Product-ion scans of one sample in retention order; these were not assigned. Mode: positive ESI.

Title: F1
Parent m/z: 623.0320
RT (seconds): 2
m/z intensidade
540.0062 1.00
623.0323 0.91
477.9901 0.42
558.0176 0.37
393.9708 0.24
475.9938 0.21
455.9834 0.18
413.9754 0.14
415.9726 0.13
541.0122 0.13
331.9545 0.10
351.9601 0.09
289.9426 0.07
457.9824 0.06
353.9535 0.05
291.9412 0.05
478.9813 0.05
290.9261 0.04

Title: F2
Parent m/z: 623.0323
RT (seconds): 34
m/z intensidade
540.0064 1.00
623.0320 0.84
477.9891 0.44
558.0163 0.32
475.9914 0.26
455.9906 0.25
393.9725 0.23
413.9726 0.14
415.9732 0.13
541.0060 0.12
457.9833 0.10
331.9538 0.09
351.9627 0.08
333.9455 0.07
291.9331 0.06
125.9925 0.06
289.9356 0.06
395.9715 0.05

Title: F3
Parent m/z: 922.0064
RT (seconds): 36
m/z intensidade
922.0113 1.00
790.0063 0.07
677.9634 0.06
417.9476 0.03
246.0959 0.03
669.9189 0.03
406.1468 0.03
203.0426 0.03
729.1012 0.03

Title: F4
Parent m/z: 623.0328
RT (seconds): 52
m/z intensidade
540.0067 1.00
623.0305 0.92
477.9899 0.41
558.0182 0.34
393.9701 0.25
475.9944 0.23
455.9889 0.20
413.9771 0.17
415.9739 0.14
331.9532 0.13
541.0111 0.11
351.9612 0.10
289.9448 0.07
478.9875 0.07
287.9468 0.05
457.9821 0.05
329.9543 0.05
373.9661 0.05

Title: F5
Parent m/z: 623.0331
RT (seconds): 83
m/z intensidade
540.0062 1.00
623.0316 0.93
477.9887 0.45
558.0178 0.34
475.9945 0.27
455.9878 0.23
393.9700 0.22
413.9781 0.14
331.9549 0.12
415.9719 0.12
541.0090 0.11
351.9583 0.11
289.9418 0.08
457.9821 0.07
353.9580 0.06
290.9289 0.06
333.9486 0.06
329.9577 0.06

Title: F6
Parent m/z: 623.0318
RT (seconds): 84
m/z intensidade
540.0063 1.00
623.0312 0.92
477.9907 0.39
558.0164 0.38
393.9696 0.27
455.9877 0.23
475.9928 0.22
413.9749 0.17
415.9729 0.16
541.0121 0.15
351.9587 0.12
331.9524 0.12
289.9438 0.09
269.9382 0.07
373.9668 0.06
457.9824 0.06
287.9475 0.06
290.9263 0.06

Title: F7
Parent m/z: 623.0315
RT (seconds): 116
m/z intensidade
540.0067 1.00
623.0310 0.88
477.9901 0.39
558.0187 0.31
475.9934 0.25
393.9709 0.21
455.9888 0.19
415.9724 0.14
413.9762 0.13
541.0085 0.12
331.9519 0.11
351.9598 0.09
289.9457 0.07
353.9561 0.07
478.9944 0.06
457.9856 0.06
333.9500 0.06
373.9675 0.05

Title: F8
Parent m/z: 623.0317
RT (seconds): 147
m/z intensidade
540.0060 1.00
623.0312 0.80
477.9883 0.35
558.0167 0.32
475.9939 0.24
393.9702 0.21
455.9879 0.20
415.9711 0.14
413.9763 0.13
541.0051 0.13
331.9515 0.12
289.9403 0.09
457.9819 0.08
351.9616 0.07
478.9810 0.06
287.9490 0.06
269.9344 0.05
311.9476 0.05

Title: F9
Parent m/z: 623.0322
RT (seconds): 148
m/z intensidade
540.0064 1.00
623.0337 0.85
558.0176 0.35
477.9890 0.33
475.9941 0.24
393.9711 0.22
455.9861 0.21
413.9762 0.16
415.9719 0.16
331.9519 0.14
541.0060 0.13
351.9586 0.10
457.9843 0.08
353.9547 0.07
289.9422 0.07
291.9391 0.06
333.9491 0.05
290.9267 0.05

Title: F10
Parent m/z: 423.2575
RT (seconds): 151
m/z intensidade
213.1247 1.00
310.1674 0.38
214.1273 0.18
183.1427 0.15
195.1138 0.13
98.0571 0.12
120.0848 0.11
126.0501 0.09
421.2345 0.09
211.1429 0.09
183.0984 0.08
310.1096 0.07
247.1305 0.07
321.1367 0.07
306.0670 0.07
146.9801 0.06
110.0800 0.06
136.0725 0.06

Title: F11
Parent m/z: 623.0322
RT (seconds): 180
m/z intensidade
540.0052 1.00
623.0323 0.92
477.9879 0.37
558.0152 0.35
393.9699 0.25
455.9869 0.23
475.9936 0.20
413.9779 0.18
415.9731 0.16
331.9532 0.15
541.0131 0.12
351.9605 0.10
457.9847 0.09
289.9450 0.07
287.9463 0.06
353.9543 0.06
291.9384 0.06
373.9669 0.06

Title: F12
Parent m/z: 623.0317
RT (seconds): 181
m/z intensidade
540.0052 1.00
623.0325 0.93
477.9893 0.40
558.0172 0.37
475.9938 0.26
393.9713 0.24
455.9871 0.20
415.9713 0.14
541.0117 0.13
413.9762 0.13
331.9535 0.13
351.9590 0.10
289.9424 0.09
457.9843 0.08
291.9384 0.06
353.9587 0.05
290.9306 0.05
125.9904 0.05

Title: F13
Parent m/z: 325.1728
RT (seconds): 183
m/z intensidade
164.0701 1.00
136.0751 0.68
165.0732 0.25
124.0733 0.14
182.0859 0.09
137.0779 0.06
125.0627 0.06
195.1201 0.05
244.1094 0.04
222.1027 0.04
233.0313 0.04
215.1047 0.04
141.0677 0.04
191.0817 0.04
164.0217 0.04
166.0690 0.03
203.9958 0.03
242.0882 0.03

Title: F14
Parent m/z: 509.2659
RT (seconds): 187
m/z intensidade
340.2615 1.00
509.2695 0.69
341.2663 0.30
384.2478 0.16
491.2468 0.07
322.2506 0.06
342.2682 0.05
489.2147 0.04
489.2533 0.04
489.1807 0.04
126.0884 0.03
385.2587 0.03
364.2196 0.03
507.2592 0.03
366.2337 0.03
365.2091 0.03
185.0851 0.03
452.1868 0.03

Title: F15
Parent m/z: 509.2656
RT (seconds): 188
m/z intensidade
340.2626 1.00
509.2661 0.71
341.2631 0.25
489.2411 0.19
384.2535 0.15
364.2283 0.13
491.2439 0.09
322.2569 0.08
490.2449 0.07
507.2581 0.06
366.2404 0.06
365.2253 0.05
489.1844 0.05
342.2760 0.04
385.2512 0.04
340.1298 0.03
322.2230 0.03
341.1718 0.02

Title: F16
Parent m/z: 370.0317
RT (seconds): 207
m/z intensidade
343.0237 1.00
248.9811 0.40
266.9858 0.26
344.0209 0.20
325.0191 0.15
361.0331 0.14
288.9851 0.14
368.1774 0.08
120.0713 0.07
193.1160 0.07
248.9384 0.07
320.9789 0.07
307.0066 0.07
350.0604 0.06
362.0427 0.06
227.0900 0.06
314.0290 0.06
208.0807 0.06

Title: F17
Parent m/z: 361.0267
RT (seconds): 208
m/z intensidade
355.0415 1.00
327.0476 0.51
251.0178 0.37
309.0359 0.29
356.0410 0.24
233.0036 0.22
357.0418 0.16
279.0117 0.14
261.0009 0.11
328.0471 0.10
329.0442 0.09
319.0174 0.09
337.0272 0.08
252.0134 0.07
311.0391 0.06
310.0426 0.06
250.9694 0.06
253.0150 0.05

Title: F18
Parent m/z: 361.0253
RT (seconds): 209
m/z intensidade
327.0449 1.00
355.0423 0.93
251.0147 0.51
309.0305 0.38
233.0043 0.37
356.0385 0.36
328.0493 0.34
260.9941 0.30
279.0049 0.29
357.0494 0.19
337.0285 0.19
310.0454 0.19
216.0036 0.17
252.0255 0.16
333.2528 0.15
181.0371 0.14
329.0450 0.13
319.0249 0.12

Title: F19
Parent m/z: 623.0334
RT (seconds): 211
m/z intensidade
540.0066 1.00
623.0320 0.92
477.9897 0.39
558.0176 0.29
475.9915 0.24
393.9702 0.23
455.9872 0.19
413.9755 0.15
415.9686 0.13
541.0087 0.12
331.9531 0.12
351.9590 0.08
289.9416 0.08
559.0211 0.06
353.9578 0.06
291.9403 0.05
457.9839 0.05
287.9482 0.05

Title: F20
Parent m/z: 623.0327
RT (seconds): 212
m/z intensidade
540.0063 1.00
623.0339 0.92
477.9893 0.43
558.0150 0.35
393.9706 0.26
475.9937 0.23
455.9874 0.18
413.9772 0.15
331.9524 0.13
415.9710 0.13
541.0073 0.11
351.9589 0.08
289.9438 0.08
457.9820 0.06
353.9550 0.06
269.9332 0.06
291.9392 0.05
373.9623 0.05

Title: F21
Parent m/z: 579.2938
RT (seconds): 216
m/z intensidade
520.2566 1.00
538.2656 0.68
556.2775 0.53
521.2587 0.42
539.2709 0.29
484.2325 0.29
502.2441 0.29
522.2561 0.25
557.2794 0.25
503.2532 0.16
558.2776 0.15
540.2672 0.15
504.2421 0.10
485.2384 0.09
559.2848 0.05
543.2748 0.05
486.2395 0.05
523.2603 0.04

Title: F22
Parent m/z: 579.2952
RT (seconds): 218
m/z intensidade
520.2565 1.00
538.2703 0.73
556.2739 0.47
539.2713 0.44
521.2642 0.44
502.2414 0.41
484.2371 0.33
522.2515 0.27
557.2849 0.24
485.2376 0.20
558.2833 0.20
503.2341 0.18
540.2600 0.18
557.2470 0.14
523.2501 0.12
536.2489 0.12
504.2500 0.09
556.1916 0.09

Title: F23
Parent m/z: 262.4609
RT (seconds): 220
m/z intensidade
218.9845 1.00
190.9941 0.41
182.9660 0.12
162.9947 0.12
120.0309 0.10
162.0554 0.10
200.9782 0.10
129.1035 0.10
183.0934 0.09
171.0693 0.09
136.0598 0.08
137.0832 0.08
230.0718 0.08
214.9909 0.08
173.0883 0.08
191.0282 0.08
202.0812 0.08
201.0450 0.08

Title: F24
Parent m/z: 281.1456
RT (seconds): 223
m/z intensidade
234.9604 1.00
216.9522 0.20
235.9580 0.17
206.9652 0.13
129.1015 0.11
252.9799 0.10
119.0866 0.09
240.0423 0.08
253.1921 0.07
173.1369 0.07
236.9588 0.07
237.0686 0.07
250.9373 0.07
169.1024 0.07
149.0989 0.07
201.1198 0.07
181.0076 0.06
147.1180 0.06

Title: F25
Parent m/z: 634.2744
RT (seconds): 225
m/z intensidade
593.2424 1.00
594.2419 0.25
575.2333 0.24
611.2614 0.24
629.2615 0.13
576.2316 0.11
612.2639 0.09
616.2653 0.09
145.1026 0.08
577.2206 0.08
595.2365 0.07
250.9426 0.07
594.1929 0.07
550.2247 0.07
557.2163 0.07
595.2018 0.07
613.2750 0.07
613.2180 0.06

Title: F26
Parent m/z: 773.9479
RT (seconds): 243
m/z intensidade
462.2661 1.00
480.2767 0.42
463.2697 0.29
498.2870 0.28
337.2511 0.15
481.2804 0.12
516.2971 0.10
499.2911 0.09
464.2679 0.09
338.2550 0.04
482.2773 0.04
517.3033 0.03
319.2410 0.03
500.2905 0.03
465.2681 0.02
126.0209 0.02
227.1448 0.01
208.0634 0.01

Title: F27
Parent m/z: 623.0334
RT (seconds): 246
m/z intensidade
540.0058 1.00
623.0326 0.97
477.9884 0.38
558.0147 0.30
393.9716 0.22
475.9932 0.22
455.9890 0.20
541.0104 0.14
415.9711 0.13
413.9763 0.13
331.9542 0.11
351.9604 0.10
289.9429 0.07
457.9812 0.05
353.9563 0.05
395.9673 0.05
478.9872 0.05
291.9365 0.05

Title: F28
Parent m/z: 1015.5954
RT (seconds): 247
m/z intensidade
464.2805 1.00
462.2665 0.54
480.2764 0.52
498.2876 0.34
465.2853 0.26
482.2893 0.22
500.3013 0.17
481.2792 0.16
463.2691 0.16
499.2912 0.10
337.2512 0.10
516.2988 0.09
466.2830 0.08
483.2950 0.06
501.3063 0.04
355.2632 0.03
496.2740 0.03
514.2852 0.03

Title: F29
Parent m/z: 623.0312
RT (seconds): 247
m/z intensidade
540.0068 1.00
623.0317 0.92
477.9909 0.36
558.0154 0.33
475.9957 0.25
393.9702 0.23
455.9872 0.19
413.9785 0.14
415.9714 0.12
331.9542 0.11
541.0057 0.10
289.9402 0.07
351.9594 0.07
457.9836 0.07
478.9808 0.05
287.9485 0.05
311.9464 0.05
559.0198 0.05

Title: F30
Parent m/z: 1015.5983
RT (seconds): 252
m/z intensidade
464.2813 1.00
462.2660 0.40
465.2846 0.31
482.2914 0.20
500.3018 0.17
480.2756 0.17
522.2850 0.13
463.2692 0.13
498.2864 0.12
466.2810 0.08
481.2804 0.07
337.2510 0.07
523.2915 0.06
483.2940 0.05
501.3034 0.05
504.2720 0.05
339.2712 0.04
516.2947 0.04

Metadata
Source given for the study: animalia
Mass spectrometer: maXis
Preparation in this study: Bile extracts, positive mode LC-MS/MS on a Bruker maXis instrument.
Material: bile
Method: positive mode LC-MS/MS, maXis
Dataset: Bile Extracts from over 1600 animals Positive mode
